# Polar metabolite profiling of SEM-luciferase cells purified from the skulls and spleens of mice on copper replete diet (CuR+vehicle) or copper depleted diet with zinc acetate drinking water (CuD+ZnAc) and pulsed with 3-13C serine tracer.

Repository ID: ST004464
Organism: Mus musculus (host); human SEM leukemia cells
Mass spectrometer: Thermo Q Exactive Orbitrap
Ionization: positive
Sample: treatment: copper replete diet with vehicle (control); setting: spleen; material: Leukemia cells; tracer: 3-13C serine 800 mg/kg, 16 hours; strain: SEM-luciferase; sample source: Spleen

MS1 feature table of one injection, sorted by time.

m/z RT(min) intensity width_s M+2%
127.086 2.99 4.3e5 10 -
428.926 2.99 3.7e5 25 -
610.357 2.99 3.2e5 11 -
784.458 2.99 3.0e5 15 -
313.131 2.99 2.9e5 89 -
522.304 2.99 2.8e5 9 -
477.201 2.99 2.8e5 11 -
111.493 2.99 2.6e5 37 -
192.137 2.99 2.0e5 10 -
147.076 3.01 6.5e5 14 -
411.922 3.01 5.6e5 29 -
121.039 3.01 4.0e5 25 -
370.276 3.01 1.9e5 8 -
240.097 3.03 7.9e5 14 -
565.249 3.03 2.7e5 6 -
445.978 3.05 8.5e5 26 -
349.167 3.05 4.1e5 13 -
146.117 3.05 3.6e5 29 -
481.232 3.05 3.3e5 11 -
478.282 3.05 3.0e5 11 -
253.185 3.05 2.5e5 13 -
525.254 3.05 2.5e5 8 -
506.224 3.05 2.3e5 18 -
276.171 3.07 4.7e5 19 -
569.280 3.07 2.9e5 8 -
445.901 3.07 2.3e5 21 -
373.295 3.07 1.8e5 6 -
445.926 3.09 1.1e6 34 -
371.208 3.09 4.3e5 14 -
435.913 3.09 4.2e5 37 -
437.210 3.09 3.3e5 9 -
72.050 3.09 2.8e5 64 -
790.528 3.09 2.3e5 11 -
649.228 3.09 2.1e5 8 -
217.101 3.09 2.0e5 8 -
245.059 3.09 1.9e5 9 -
844.407 3.11 6.6e5 53 -
393.189 3.11 4.2e5 10 -
830.876 3.11 4.1e5 58 -
242.095 3.11 3.9e5 23 -
621.406 3.11 2.2e5 36 -
156.149 3.11 1.9e5 19 -
237.165 3.11 1.5e5 7 -
445.994 3.12 4.4e5 36 -
90.547 3.12 3.8e5 62 -
163.132 3.12 2.5e5 23 -
90.055 3.12 2.2e5 45 -
71.939 3.14 6.2e5 68 -
71.938 3.14 4.5e5 86 -
175.147 3.14 2.3e5 79 -
468.360 3.14 2.2e5 15 -
242.207 3.14 1.8e5 70 -
163.075 3.14 1.6e5 29 -
284.197 3.14 1.4e5 10 -
280.153 3.16 2.7e5 59 -
72.049 3.16 2.0e5 64 -
350.289 3.16 1.8e5 13 -
117.102 3.16 1.4e5 22 -
305.145 3.18 3.6e5 21 -
198.086 3.18 3.2e5 54 -
380.318 3.18 2.0e5 17 -
222.028 3.18 1.8e5 13 -
381.152 3.18 1.6e5 18 -
350.141 3.18 1.5e5 28 -
197.128 3.20 9.9e5 18 -
168.065 3.20 4.7e5 18 -
261.123 3.20 3.7e5 24 -
337.315 3.20 2.1e5 83 -
295.142 3.20 1.8e5 19 -
138.054 3.20 1.7e5 10 -
355.324 3.20 1.4e5 9 -
173.132 3.20 1.4e5 5 -
145.096 3.20 1.3e5 6 -
257.071 3.22 1.2e6 38 -
420.933 3.22 9.8e5 48 -
113.070 3.22 8.7e5 16 -
843.917 3.22 6.5e5 28 -
491.954 3.22 6.3e5 102 -
818.900 3.22 3.9e5 29 -
436.907 3.22 3.1e5 38 -
239.123 3.22 1.6e5 10 -
112.095 3.22 1.5e5 18 -
103.131 3.22 1.5e5 10 -
90.658 3.22 1.4e5 8 -
268.096 3.24 9.3e5 21 -
336.009 3.24 3.2e5 37 -
150.054 3.24 2.7e5 16 -
154.049 3.24 2.2e5 101 -
869.915 3.24 2.2e5 30 -
155.106 3.24 1.9e5 93 -
832.875 3.24 1.7e5 21 -
446.011 3.24 1.5e5 6 -
135.101 3.24 1.4e5 13 -
228.228 3.24 1.4e5 10 -
284.321 3.26 6.9e5 54 -
72.080 3.26 1.8e5 9 -
297.231 3.26 1.7e5 16 -
421.312 3.26 1.6e5 10 -
220.129 3.26 1.3e5 9 -
184.096 3.30 5.6e5 52 -
